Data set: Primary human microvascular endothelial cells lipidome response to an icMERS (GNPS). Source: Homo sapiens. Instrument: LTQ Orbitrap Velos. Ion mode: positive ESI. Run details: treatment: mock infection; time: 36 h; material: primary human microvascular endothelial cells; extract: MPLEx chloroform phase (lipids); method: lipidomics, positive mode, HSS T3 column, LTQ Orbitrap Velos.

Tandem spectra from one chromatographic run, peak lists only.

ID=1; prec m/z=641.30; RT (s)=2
137.0118 [0.024]
151.0508 [0.022]
267.2296 [0.459]
310.7735 [0.021]
339.9520 [0.177]
595.6884 [0.032]
606.9531 [0.023]
622.1412 [0.040]
623.1398 [0.116]
624.1895 [1.000]
$$$$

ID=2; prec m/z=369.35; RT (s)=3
92.0778 [0.452]
125.8299 [0.713]
125.9571 [0.546]
191.9219 [0.550]
195.8551 [0.610]
327.0834 [1.000]
$$$$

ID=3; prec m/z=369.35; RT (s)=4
247.2103 [0.318]
255.1126 [0.337]
281.2094 [0.407]
286.8736 [0.411]
305.2745 [0.287]
309.2275 [0.347]
313.2692 [0.283]
327.1076 [0.333]
351.3240 [1.000]
352.2504 [0.562]
$$$$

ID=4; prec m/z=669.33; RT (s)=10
195.1191 [0.045]
277.2318 [0.090]
295.2878 [0.852]
339.9874 [0.331]
484.4648 [0.038]
542.1884 [0.038]
611.4720 [0.038]
650.4981 [0.072]
651.2560 [0.065]
652.3376 [1.000]
$$$$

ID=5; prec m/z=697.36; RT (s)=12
138.9263 [0.058]
153.0417 [0.057]
323.2995 [1.000]
340.0280 [0.324]
512.5450 [0.058]
600.6824 [0.058]
637.0853 [0.055]
678.7642 [0.078]
679.7677 [0.439]
680.4099 [0.504]
$$$$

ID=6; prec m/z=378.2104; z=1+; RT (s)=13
96.9680 [0.806]
99.0975 [0.512]
113.0642 [0.543]
115.0478 [0.569]
123.1408 [0.541]
141.1606 [0.530]
248.1795 [0.556]
315.2522 [0.665]
360.4299 [0.577]
361.1328 [1.000]
$$$$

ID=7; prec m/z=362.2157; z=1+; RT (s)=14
97.0770 [0.439]
99.0640 [0.380]
113.1529 [0.399]
215.0434 [0.383]
219.1071 [0.270]
232.2379 [0.476]
317.1501 [0.853]
344.1148 [0.364]
345.1230 [1.000]
346.9735 [0.337]
$$$$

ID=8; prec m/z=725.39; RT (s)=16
301.1404 [0.233]
333.3650 [0.895]
340.0389 [0.366]
535.3133 [0.236]
539.4825 [0.229]
540.6224 [0.564]
637.3769 [0.254]
706.9029 [0.391]
707.9725 [0.935]
708.6505 [1.000]
$$$$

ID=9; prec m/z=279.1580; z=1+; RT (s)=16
107.0844 [0.137]
135.9031 [0.136]
149.0230 [1.000]
232.8776 [0.141]
233.9321 [0.132]
236.7531 [0.131]
279.1555 [0.308]
$$$$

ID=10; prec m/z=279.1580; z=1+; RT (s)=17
149.0508 [0.221]
167.0591 [0.045]
204.2388 [0.089]
205.0805 [1.000]
219.1618 [0.039]
221.2732 [0.053]
234.7355 [0.030]
237.9446 [0.038]
243.2458 [0.052]
261.1972 [0.233]
$$$$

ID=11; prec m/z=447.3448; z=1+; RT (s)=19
85.1157 [0.254]
99.0352 [0.257]
141.1080 [0.812]
149.0979 [0.091]
289.1008 [1.000]
307.1357 [0.393]
402.1020 [0.111]
429.2251 [0.108]
430.3696 [0.082]
431.1901 [0.132]
$$$$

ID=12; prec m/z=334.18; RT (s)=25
111.0601 [0.272]
113.0835 [0.609]
154.9151 [0.307]
211.2007 [0.303]
260.2944 [0.297]
271.0925 [0.926]
289.0159 [1.000]
298.8452 [0.288]
316.3074 [0.735]
317.2164 [0.509]
$$$$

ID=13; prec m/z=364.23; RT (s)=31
101.1013 [0.359]
113.0560 [0.320]
123.1507 [0.511]
169.1611 [0.397]
251.1984 [0.374]
290.2895 [0.240]
301.2406 [0.529]
319.2395 [0.296]
346.2464 [1.000]
347.1655 [0.580]
$$$$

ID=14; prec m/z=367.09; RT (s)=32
277.1985 [0.028]
279.0802 [0.020]
293.2725 [0.023]
307.1113 [0.026]
308.9537 [1.000]
321.3134 [0.016]
331.4054 [0.043]
340.0771 [0.323]
349.2562 [0.148]
350.2535 [0.020]
$$$$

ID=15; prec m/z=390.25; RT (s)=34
169.1944 [0.176]
260.2560 [0.533]
306.2180 [0.642]
307.2479 [0.298]
309.2048 [0.156]
327.1650 [0.598]
330.3084 [0.284]
345.0591 [1.000]
373.2458 [0.409]
390.2530 [0.387]
$$$$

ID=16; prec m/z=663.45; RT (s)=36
439.1992 [0.031]
495.2635 [0.641]
551.3264 [1.000]
607.3885 [0.583]
663.4508 [0.142]
$$$$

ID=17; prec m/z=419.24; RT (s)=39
127.0428 [0.441]
167.1496 [0.377]
275.0565 [0.448]
356.3458 [0.411]
363.1036 [0.406]
373.2852 [0.410]
374.3011 [0.677]
383.2982 [0.466]
401.2187 [0.797]
402.1985 [1.000]
$$$$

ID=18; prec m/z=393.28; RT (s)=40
279.0891 [0.046]
280.3304 [0.041]
281.2500 [0.067]
321.2233 [0.045]
330.2213 [0.043]
333.1328 [0.047]
349.2785 [0.039]
351.1922 [0.050]
375.2310 [0.331]
376.2953 [1.000]
$$$$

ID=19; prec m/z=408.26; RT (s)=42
97.1025 [0.259]
111.0699 [0.143]
113.1108 [0.157]
276.1565 [0.179]
329.3013 [0.142]
334.0146 [0.203]
345.1255 [0.304]
363.1205 [0.312]
390.2166 [1.000]
391.1749 [0.516]
$$$$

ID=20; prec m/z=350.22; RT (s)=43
111.0968 [0.192]
187.0602 [0.229]
245.9159 [0.171]
251.0581 [0.235]
269.1756 [0.178]
287.0391 [0.273]
305.0440 [0.197]
315.0934 [0.208]
332.2380 [1.000]
333.1829 [0.356]
$$$$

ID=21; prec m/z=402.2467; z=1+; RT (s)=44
176.9267 [0.165]
305.3362 [0.198]
311.3285 [0.168]
329.2479 [0.227]
340.3744 [0.329]
358.3161 [0.272]
360.3517 [0.173]
385.2157 [1.000]
386.3641 [0.452]
393.8847 [0.157]
$$$$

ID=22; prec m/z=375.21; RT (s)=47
209.0197 [0.217]
270.2512 [0.234]
311.0513 [0.240]
312.2487 [0.278]
317.1941 [0.159]
329.3217 [0.251]
330.2194 [0.448]
331.3380 [0.198]
357.1582 [1.000]
358.2303 [0.877]
$$$$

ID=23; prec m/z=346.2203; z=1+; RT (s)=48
159.9901 [0.129]
199.1985 [0.162]
269.0747 [0.152]
271.2016 [0.127]
283.1772 [0.191]
295.2542 [0.164]
301.2178 [0.673]
311.0885 [0.112]
328.3525 [0.383]
329.1841 [1.000]
$$$$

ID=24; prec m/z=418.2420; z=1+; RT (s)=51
109.1367 [0.130]
123.1154 [0.093]
171.1721 [0.099]
341.3407 [0.108]
355.1906 [0.375]
358.2908 [0.134]
373.2027 [0.265]
383.0153 [0.215]
399.9347 [0.193]
401.0201 [1.000]
$$$$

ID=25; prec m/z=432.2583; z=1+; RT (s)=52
85.1173 [0.498]
141.0829 [0.268]
274.9055 [0.312]
289.3186 [0.219]
320.9828 [0.346]
373.0007 [0.226]
375.0585 [0.244]
389.2702 [0.358]
415.1424 [0.512]
416.3871 [1.000]
$$$$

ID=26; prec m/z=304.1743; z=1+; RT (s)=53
111.1251 [0.157]
123.1231 [0.112]
137.1266 [0.087]
185.0701 [0.077]
186.2022 [0.079]
241.1350 [0.203]
259.1860 [0.300]
269.1566 [0.192]
286.0438 [0.344]
287.1692 [1.000]
$$$$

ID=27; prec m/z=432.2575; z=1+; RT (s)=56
99.1119 [0.131]
136.9806 [0.173]
302.2429 [0.161]
321.1132 [0.121]
329.2848 [0.146]
369.2194 [0.320]
387.2397 [0.342]
397.0613 [0.183]
414.3004 [0.281]
415.1978 [1.000]
$$$$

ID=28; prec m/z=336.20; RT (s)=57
123.0896 [0.212]
258.1262 [0.122]
264.2604 [0.109]
273.1716 [0.328]
275.2155 [0.181]
276.2585 [0.157]
291.2881 [0.235]
293.7561 [0.232]
318.3192 [1.000]
319.2356 [0.521]
$$$$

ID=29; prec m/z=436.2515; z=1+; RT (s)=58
123.1412 [0.222]
306.3215 [0.257]
355.2254 [0.122]
373.1518 [0.151]
376.2049 [0.137]
391.3191 [1.000]
392.2056 [0.157]
401.1702 [0.151]
418.4225 [0.427]
419.1964 [0.511]
$$$$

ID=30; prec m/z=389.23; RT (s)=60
100.1261 [0.173]
277.1445 [0.227]
287.1005 [0.151]
326.1956 [0.783]
327.0104 [0.251]
343.2732 [0.189]
344.3229 [0.662]
346.2193 [0.203]
371.1594 [0.643]
372.3085 [1.000]
$$$$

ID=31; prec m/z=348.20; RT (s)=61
97.0972 [0.488]
99.1351 [0.237]
123.0782 [0.197]
167.0639 [0.236]
245.2455 [0.209]
267.1989 [0.222]
285.0299 [0.750]
303.2804 [0.482]
330.2589 [0.875]
331.2831 [1.000]
$$$$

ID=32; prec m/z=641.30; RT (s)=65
237.2273 [0.082]
267.2882 [0.386]
281.0989 [0.053]
294.0877 [0.053]
340.2675 [0.116]
524.1205 [0.049]
583.4062 [0.074]
596.7864 [0.085]
623.2442 [0.142]
624.2963 [1.000]
$$$$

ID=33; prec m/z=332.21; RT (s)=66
125.1557 [0.086]
168.9986 [0.147]
213.2451 [0.107]
254.9891 [0.101]
269.1407 [0.243]
272.1625 [0.107]
287.1968 [0.463]
297.0642 [0.350]
314.0306 [0.203]
315.0708 [1.000]
$$$$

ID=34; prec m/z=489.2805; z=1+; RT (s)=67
271.3282 [0.352]
359.2474 [0.603]
401.1628 [0.416]
426.3047 [0.483]
429.2613 [0.528]
433.4464 [0.381]
444.1212 [0.463]
454.1507 [0.346]
470.7847 [0.618]
472.0884 [1.000]
$$$$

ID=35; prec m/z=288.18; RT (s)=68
106.0857 [1.000]
113.8493 [0.050]
145.0390 [0.049]
176.9393 [0.050]
227.1994 [0.345]
$$$$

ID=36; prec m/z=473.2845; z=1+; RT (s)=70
301.3519 [0.044]
343.1837 [0.063]
409.3137 [0.038]
415.0526 [0.042]
417.2637 [1.000]
428.2378 [0.082]
429.1728 [0.102]
438.2370 [0.044]
455.0802 [0.109]
456.0435 [0.164]
$$$$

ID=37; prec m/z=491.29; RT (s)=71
211.2357 [0.223]
331.2501 [0.122]
406.4877 [0.240]
427.9732 [0.220]
431.2610 [0.287]
433.3537 [0.172]
446.5363 [0.354]
447.3336 [0.198]
473.2933 [1.000]
474.2380 [0.527]
$$$$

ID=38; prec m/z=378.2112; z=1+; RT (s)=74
97.0852 [1.000]
99.0328 [0.995]
101.0933 [0.451]
113.0674 [0.497]
115.1448 [0.888]
123.1419 [0.687]
157.1510 [0.628]
315.1418 [0.575]
333.2542 [0.834]
361.3004 [0.998]
$$$$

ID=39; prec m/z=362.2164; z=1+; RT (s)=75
97.1017 [0.114]
99.1042 [0.139]
113.1147 [0.174]
171.0809 [0.133]
232.1185 [0.334]
299.1318 [0.186]
317.1795 [0.376]
326.9905 [0.129]
344.2621 [0.301]
345.2078 [1.000]
$$$$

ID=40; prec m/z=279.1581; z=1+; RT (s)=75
124.0368 [0.109]
127.0859 [0.102]
149.0228 [1.000]
279.1589 [0.493]
$$$$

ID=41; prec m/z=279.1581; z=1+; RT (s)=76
149.0101 [0.225]
151.1945 [0.032]
181.0911 [0.032]
203.1073 [0.031]
204.9640 [1.000]
219.2805 [0.051]
221.2697 [0.070]
237.8957 [0.035]
243.1464 [0.066]
261.1826 [0.338]
$$$$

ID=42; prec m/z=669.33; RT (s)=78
273.2337 [0.085]
277.1552 [0.085]
295.2962 [0.773]
340.0987 [0.244]
479.9503 [0.068]
511.3673 [0.089]
609.0820 [0.136]
651.0199 [0.264]
651.7705 [0.314]
652.4510 [1.000]
$$$$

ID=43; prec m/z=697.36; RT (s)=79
305.2719 [0.226]
305.9615 [0.090]
323.3031 [0.924]
339.9822 [0.294]
435.4272 [0.077]
464.8625 [0.079]
512.4761 [0.082]
567.2787 [0.119]
678.7358 [0.093]
680.2216 [1.000]
$$$$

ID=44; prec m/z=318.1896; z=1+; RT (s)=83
99.0858 [0.118]
111.0264 [0.129]
113.1144 [0.192]
123.1418 [0.101]
157.0834 [0.273]
255.1545 [0.185]
273.1912 [0.158]
283.0481 [0.257]
299.9841 [0.108]
301.0924 [1.000]
$$$$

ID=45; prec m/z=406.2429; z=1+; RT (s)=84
187.1474 [0.208]
276.1950 [1.000]
329.2798 [0.148]
342.3637 [0.153]
343.3096 [0.619]
361.2796 [0.424]
362.7126 [0.132]
388.0784 [0.458]
389.1747 [0.600]
391.1419 [0.138]
$$$$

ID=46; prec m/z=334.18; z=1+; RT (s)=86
111.1227 [0.312]
125.0845 [0.213]
171.0795 [0.517]
189.1065 [0.257]
271.2556 [0.443]
276.2913 [0.303]
289.2272 [0.586]
293.2680 [0.302]
316.3342 [1.000]
317.1990 [0.680]
$$$$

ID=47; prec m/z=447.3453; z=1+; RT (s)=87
85.1012 [0.251]
99.0816 [0.246]
141.0273 [0.826]
288.1325 [0.076]
289.1114 [1.000]
307.1705 [0.405]
384.2747 [0.059]
429.2705 [0.081]
430.2686 [0.127]
431.0969 [0.106]
$$$$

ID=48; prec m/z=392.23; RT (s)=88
97.1274 [0.239]
113.1014 [0.477]
149.0989 [0.752]
150.0307 [0.324]
262.1474 [0.226]
279.2123 [0.623]
280.3390 [0.753]
329.2987 [0.323]
374.2642 [1.000]
375.3286 [0.402]
$$$$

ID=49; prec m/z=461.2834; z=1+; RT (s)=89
99.1192 [0.448]
289.1669 [0.427]
307.3204 [0.307]
398.3951 [0.660]
403.2236 [0.333]
416.3219 [0.319]
425.4860 [0.430]
442.8931 [0.553]
443.5290 [1.000]
444.2715 [0.806]
$$$$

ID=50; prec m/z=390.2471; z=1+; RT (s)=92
70.9857 [0.086]
113.0980 [0.292]
148.9811 [1.000]
167.0110 [0.185]
261.0660 [0.246]
271.1273 [0.066]
279.1193 [0.710]
303.0775 [0.042]
373.1065 [0.189]
374.0594 [0.070]
$$$$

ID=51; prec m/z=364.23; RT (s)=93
97.0770 [0.323]
101.0621 [0.323]
115.0561 [0.421]
123.1514 [0.370]
125.0950 [0.295]
234.2036 [0.322]
251.1399 [0.315]
301.0854 [0.825]
346.1803 [1.000]
347.1892 [0.643]
$$$$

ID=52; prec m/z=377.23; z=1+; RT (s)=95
261.1648 [0.519]
277.1644 [0.391]
303.2255 [0.394]
314.3445 [0.503]
315.0476 [0.466]
317.3094 [0.547]
319.1609 [0.551]
332.2694 [0.588]
358.7122 [0.700]
360.2776 [1.000]
$$$$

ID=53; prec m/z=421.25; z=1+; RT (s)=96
291.2768 [0.046]
361.1956 [0.067]
363.1601 [0.087]
375.3415 [0.098]
376.3219 [1.000]
377.1609 [0.097]
385.0358 [0.049]
386.3802 [0.102]
403.2289 [0.455]
404.4527 [0.171]
$$$$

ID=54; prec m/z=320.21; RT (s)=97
99.1000 [0.169]
139.1284 [0.121]
169.2116 [0.154]
201.0091 [0.121]
241.2528 [0.128]
257.2542 [0.322]
263.0711 [0.148]
275.2107 [0.285]
285.1964 [0.236]
303.1656 [1.000]
$$$$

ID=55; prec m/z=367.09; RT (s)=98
227.0240 [0.056]
277.2111 [0.061]
279.3033 [0.066]
307.2717 [0.078]
308.9926 [1.000]
313.2335 [0.056]
331.2792 [0.107]
340.1890 [0.219]
349.2573 [0.545]
350.4043 [0.048]
$$$$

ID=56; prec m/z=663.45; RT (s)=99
439.2016 [0.038]
495.2631 [0.593]
551.3261 [1.000]
607.3882 [0.576]
663.4490 [0.132]
$$$$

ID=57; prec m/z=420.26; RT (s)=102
112.9967 [0.180]
157.0865 [0.199]
195.0637 [0.175]
290.2157 [0.387]
321.1532 [0.162]
357.3251 [0.687]
375.2067 [0.348]
385.1725 [0.250]
402.1902 [0.404]
403.2542 [1.000]
$$$$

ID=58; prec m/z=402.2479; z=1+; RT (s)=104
219.1465 [0.161]
227.1025 [0.139]
255.1337 [0.211]
321.0154 [0.192]
345.0133 [0.169]
358.2664 [0.575]
359.2227 [0.164]
376.8076 [0.127]
385.3731 [1.000]
386.3055 [0.243]
$$$$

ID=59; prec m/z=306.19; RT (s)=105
97.0640 [0.236]
99.1010 [0.310]
115.0385 [0.437]
168.9538 [0.235]
221.1100 [0.283]
243.1898 [0.523]
251.2466 [0.184]
261.0329 [0.570]
288.1588 [0.906]
289.1808 [1.000]
$$$$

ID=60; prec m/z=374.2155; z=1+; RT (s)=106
169.2104 [0.169]
269.2738 [0.192]
293.1531 [0.220]
297.2218 [0.177]
311.1077 [0.720]
312.1794 [0.185]
323.3203 [0.144]
329.2269 [1.000]
339.2480 [0.348]
357.3313 [0.866]
$$$$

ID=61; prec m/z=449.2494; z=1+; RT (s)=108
99.0851 [0.323]
215.1901 [0.232]
277.2929 [0.278]
369.2234 [0.310]
375.0243 [0.297]
387.2451 [0.609]
405.3137 [0.709]
415.2946 [0.261]
432.2321 [0.493]
433.1922 [1.000]
$$$$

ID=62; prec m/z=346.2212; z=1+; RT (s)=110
113.0820 [0.118]
123.0960 [0.183]
283.0863 [0.519]
285.1924 [0.188]
295.2402 [0.214]
300.0236 [0.133]
301.2454 [0.385]
311.1810 [0.194]
327.7773 [0.151]
329.2406 [1.000]
$$$$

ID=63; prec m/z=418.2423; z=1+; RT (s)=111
113.0862 [0.373]
275.1227 [0.636]
293.1089 [0.247]
356.3564 [0.704]
358.9658 [0.243]
374.2079 [0.425]
383.2709 [0.260]
384.2497 [0.333]
401.2242 [0.936]
402.2916 [1.000]
$$$$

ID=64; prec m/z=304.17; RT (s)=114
97.1032 [0.048]
99.1000 [0.145]
153.1399 [0.057]
156.9908 [0.045]
159.1310 [0.047]
165.2097 [0.060]
171.2114 [0.056]
260.9037 [0.049]
269.2545 [0.095]
287.1857 [1.000]
$$$$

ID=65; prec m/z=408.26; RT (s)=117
97.0980 [0.128]
113.1043 [0.155]
124.9941 [0.148]
278.2662 [0.252]
345.1889 [0.211]
348.3092 [0.167]
362.6987 [0.179]
363.2991 [0.216]
390.4177 [1.000]
391.3443 [0.391]
$$$$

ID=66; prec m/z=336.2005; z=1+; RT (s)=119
123.1337 [0.223]
131.0656 [0.136]
206.1474 [0.151]
250.9158 [0.130]
273.1935 [0.252]
300.1608 [0.133]
301.2198 [0.271]
302.2914 [0.200]
318.3293 [1.000]
319.2201 [0.466]
$$$$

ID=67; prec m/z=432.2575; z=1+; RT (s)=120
127.1261 [0.175]
275.3008 [0.396]
289.2197 [0.215]
320.8954 [0.252]
373.0684 [0.307]
388.2867 [0.193]
389.4005 [0.293]
398.2105 [0.177]
415.1222 [0.789]
416.2403 [1.000]
$$$$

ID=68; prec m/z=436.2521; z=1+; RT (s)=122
115.1171 [0.146]
123.0863 [0.282]
157.1045 [0.199]
351.8716 [0.136]
373.1254 [0.361]
374.7273 [0.140]
391.2424 [1.000]
401.2845 [0.163]
417.8654 [0.242]
419.2932 [0.415]
$$$$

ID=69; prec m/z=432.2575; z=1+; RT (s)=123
99.1000 [0.050]
251.3116 [0.049]
302.3255 [0.068]
329.3106 [0.104]
369.2317 [0.252]
381.2521 [0.085]
387.2257 [0.447]
397.1810 [0.098]
414.2302 [0.093]
415.2800 [1.000]
$$$$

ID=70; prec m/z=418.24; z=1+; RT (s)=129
225.1444 [0.180]
288.3400 [0.203]
313.2077 [0.178]
337.2602 [0.240]
355.1007 [0.710]
373.2046 [0.699]
383.3299 [0.412]
400.2889 [0.503]
401.2317 [1.000]
418.2459 [0.187]
$$$$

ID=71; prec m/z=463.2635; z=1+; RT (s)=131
99.1024 [0.259]
331.1786 [0.245]
334.2752 [1.000]
383.3853 [0.297]
390.3354 [0.283]
401.2585 [0.451]
419.2637 [0.514]
429.2080 [0.311]
446.1391 [0.562]
447.2016 [0.863]
$$$$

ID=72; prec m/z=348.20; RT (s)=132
113.0933 [0.327]
123.1252 [0.336]
167.1212 [0.199]
191.1131 [0.202]
225.2146 [0.214]
241.0935 [0.227]
263.2836 [0.188]
313.1337 [0.255]
330.2502 [0.642]
331.2351 [1.000]
$$$$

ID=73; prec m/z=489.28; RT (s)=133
124.0185 [0.141]
212.0685 [0.129]
353.1161 [0.169]
400.9811 [0.199]
415.2515 [0.193]
433.2384 [0.200]
444.3111 [0.333]
454.1783 [0.177]
471.2493 [1.000]
472.2577 [0.889]
$$$$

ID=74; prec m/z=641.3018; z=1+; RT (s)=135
123.1424 [0.059]
253.2554 [0.067]
267.2687 [0.404]
293.2764 [0.059]
311.3518 [0.065]
340.1150 [0.197]
578.7164 [0.115]
596.9794 [0.137]
623.2955 [0.179]
624.2944 [1.000]
$$$$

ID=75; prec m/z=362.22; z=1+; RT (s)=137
99.1054 [0.242]
101.0555 [0.150]
113.0720 [0.176]
115.1256 [0.276]
123.1440 [0.218]
157.0673 [0.181]
232.1418 [0.245]
317.1884 [0.485]
327.3066 [0.254]
345.2903 [1.000]
$$$$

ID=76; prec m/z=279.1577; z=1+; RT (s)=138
125.1070 [0.025]
149.0785 [0.206]
167.0817 [0.044]
203.9165 [0.056]
205.0378 [1.000]
221.2508 [0.043]
235.2888 [0.029]
243.2586 [0.029]
261.2185 [0.236]
262.0721 [0.047]
$$$$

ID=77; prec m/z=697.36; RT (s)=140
323.3401 [1.000]
340.0943 [0.105]
403.0254 [0.055]
577.0401 [0.072]
603.6495 [0.064]
645.0969 [0.082]
662.4247 [0.067]
679.0033 [0.200]
679.7782 [0.192]
680.4190 [0.882]
$$$$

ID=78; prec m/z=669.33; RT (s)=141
277.3447 [0.072]
295.2942 [0.488]
339.9768 [0.254]
449.1803 [0.044]
571.1499 [0.046]
580.9326 [0.048]
584.9442 [0.044]
650.8970 [0.088]
652.1819 [1.000]
653.0407 [0.066]
$$$$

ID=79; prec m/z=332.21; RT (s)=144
157.0139 [0.074]
169.1361 [0.071]
227.1756 [0.085]
255.1020 [0.095]
269.1695 [0.209]
272.2379 [0.065]
287.1498 [0.417]
297.1983 [0.078]
314.0370 [0.176]
315.1974 [1.000]
$$$$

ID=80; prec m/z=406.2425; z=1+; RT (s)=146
123.1075 [0.220]
125.0795 [0.320]
169.0953 [0.308]
187.1342 [0.209]
276.1778 [0.971]
343.2215 [0.254]
361.2590 [0.293]
371.0787 [0.229]
388.2430 [0.543]
389.1322 [1.000]
$$$$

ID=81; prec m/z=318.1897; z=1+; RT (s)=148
99.0599 [0.244]
111.1356 [0.100]
113.0688 [0.157]
115.1268 [0.144]
157.1135 [0.181]
215.0548 [0.104]
255.1725 [0.170]
273.1717 [0.189]
283.2155 [0.189]
301.1880 [1.000]
$$$$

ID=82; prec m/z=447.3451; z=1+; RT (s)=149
99.1055 [0.272]
141.1341 [0.908]
149.0284 [0.072]
288.1741 [0.103]
289.1118 [1.000]
307.2284 [0.350]
403.0493 [0.074]
429.1423 [0.124]
430.1868 [0.177]
431.1242 [0.143]
$$$$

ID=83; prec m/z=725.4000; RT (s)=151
252.1621 [0.071]
333.3911 [0.122]
340.0758 [0.184]
351.4108 [1.000]
483.1392 [0.087]
540.4286 [0.095]
665.2736 [0.159]
688.3876 [0.072]
707.6343 [0.395]
708.5607 [0.277]
$$$$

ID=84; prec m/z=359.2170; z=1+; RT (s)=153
155.1784 [0.229]
231.1800 [0.179]
283.2130 [0.179]
295.3350 [0.357]
296.2314 [0.309]
296.9327 [0.348]
301.0880 [0.212]
314.3413 [0.176]
341.4102 [1.000]
342.3440 [0.346]
$$$$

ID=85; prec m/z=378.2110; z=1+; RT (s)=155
97.1025 [0.575]
113.1055 [0.571]
115.1082 [0.687]
139.0926 [0.399]
155.1094 [0.341]
248.2550 [0.384]
315.1573 [0.510]
333.2737 [0.318]
360.2330 [0.549]
361.2789 [1.000]
$$$$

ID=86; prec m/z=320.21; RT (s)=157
99.0667 [0.120]
125.0409 [0.138]
157.1594 [0.189]
240.9766 [0.111]
245.2507 [0.130]
257.0883 [0.297]
275.1863 [0.315]
285.1748 [0.248]
302.2055 [0.370]
303.1969 [1.000]
$$$$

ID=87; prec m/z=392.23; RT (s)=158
97.0869 [0.216]
113.1090 [0.259]
149.0156 [0.360]
150.1556 [0.185]
262.0757 [0.283]
280.2399 [0.530]
347.3514 [0.249]
374.1968 [1.000]
375.0963 [0.850]
384.1913 [0.192]
$$$$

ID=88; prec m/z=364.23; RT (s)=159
113.1128 [0.093]
115.1386 [0.221]
169.1579 [0.132]
251.1936 [0.120]
264.0882 [0.093]
275.3030 [0.107]
301.1883 [0.152]
329.2190 [0.182]
346.2644 [1.000]
347.2621 [0.579]
$$$$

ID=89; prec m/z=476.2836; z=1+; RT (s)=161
232.1190 [0.089]
346.2862 [0.260]
395.2836 [0.190]
399.2227 [0.093]
413.2683 [0.350]
431.2597 [0.426]
441.2895 [0.141]
458.3617 [0.283]
459.2909 [1.000]
468.2767 [0.092]
$$$$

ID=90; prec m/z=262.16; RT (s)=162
127.0742 [0.127]
199.2397 [0.205]
206.1457 [0.086]
216.1825 [0.075]
217.1057 [0.200]
218.1375 [0.069]
227.0865 [0.488]
234.1337 [0.092]
244.1496 [0.599]
245.1749 [1.000]
$$$$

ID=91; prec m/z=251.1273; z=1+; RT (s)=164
129.0543 [0.011]
149.0594 [0.428]
205.1218 [0.660]
223.9763 [0.011]
233.1167 [1.000]
233.1514 [0.012]
233.1588 [0.011]
241.9869 [0.047]
251.1245 [0.029]
$$$$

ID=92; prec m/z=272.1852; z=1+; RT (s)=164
98.0959 [0.638]
154.0938 [0.317]
156.1378 [0.281]
170.0887 [0.465]
174.1483 [0.325]
195.1376 [1.000]
198.0840 [0.606]
226.1516 [0.318]
255.1577 [0.979]
272.1879 [0.865]
$$$$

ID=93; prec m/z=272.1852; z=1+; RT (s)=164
98.1110 [0.016]
154.1496 [0.015]
198.1833 [0.021]
225.1516 [0.014]
226.1204 [0.102]
227.1151 [0.015]
236.1681 [0.016]
240.1898 [0.014]
254.1400 [0.108]
255.1715 [1.000]
$$$$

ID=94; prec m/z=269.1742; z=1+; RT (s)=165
109.1009 [0.353]
123.1166 [0.274]
153.0908 [0.231]
163.1479 [0.373]
165.1635 [0.703]
205.1585 [0.213]
209.1532 [1.000]
233.1533 [0.253]
251.1638 [0.312]
269.1740 [0.583]
$$$$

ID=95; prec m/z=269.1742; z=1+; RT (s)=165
167.2000 [0.034]
181.2007 [0.048]
191.2072 [0.031]
195.2218 [0.031]
205.2408 [0.168]
207.2345 [0.077]
209.2044 [0.151]
223.2224 [0.117]
233.2036 [0.352]
251.1924 [1.000]
$$$$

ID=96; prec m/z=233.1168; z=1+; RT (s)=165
121.0281 [0.084]
149.0594 [1.000]
177.0907 [0.032]
205.1218 [0.939]
233.1169 [0.210]
$$$$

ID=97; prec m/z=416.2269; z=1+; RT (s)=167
123.1526 [0.110]
202.1165 [0.779]
216.1101 [1.000]
242.1578 [0.027]
284.1646 [0.071]
298.1966 [0.064]
371.2606 [0.039]
398.2300 [0.049]
399.2191 [0.052]
416.2287 [0.292]
$$$$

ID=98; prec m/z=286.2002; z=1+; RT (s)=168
123.1237 [0.027]
168.1404 [0.087]
222.0506 [0.058]
230.2090 [0.066]
239.2444 [0.027]
240.1704 [0.355]
241.2016 [0.036]
250.2141 [0.028]
268.1937 [0.522]
269.2108 [1.000]
$$$$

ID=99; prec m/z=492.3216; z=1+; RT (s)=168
307.1099 [0.193]
361.1544 [0.090]
362.1585 [0.223]
363.1703 [1.000]
380.1626 [0.046]
417.2163 [0.086]
418.2216 [0.618]
419.2327 [0.329]
436.2280 [0.037]
474.2803 [0.076]
$$$$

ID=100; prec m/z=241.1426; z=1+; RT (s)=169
139.0750 [0.155]
149.1318 [0.127]
153.0541 [0.138]
165.0905 [0.166]
167.0697 [0.139]
177.1268 [0.562]
195.1373 [0.222]
205.1216 [0.945]
223.1322 [1.000]
241.1420 [0.355]
$$$$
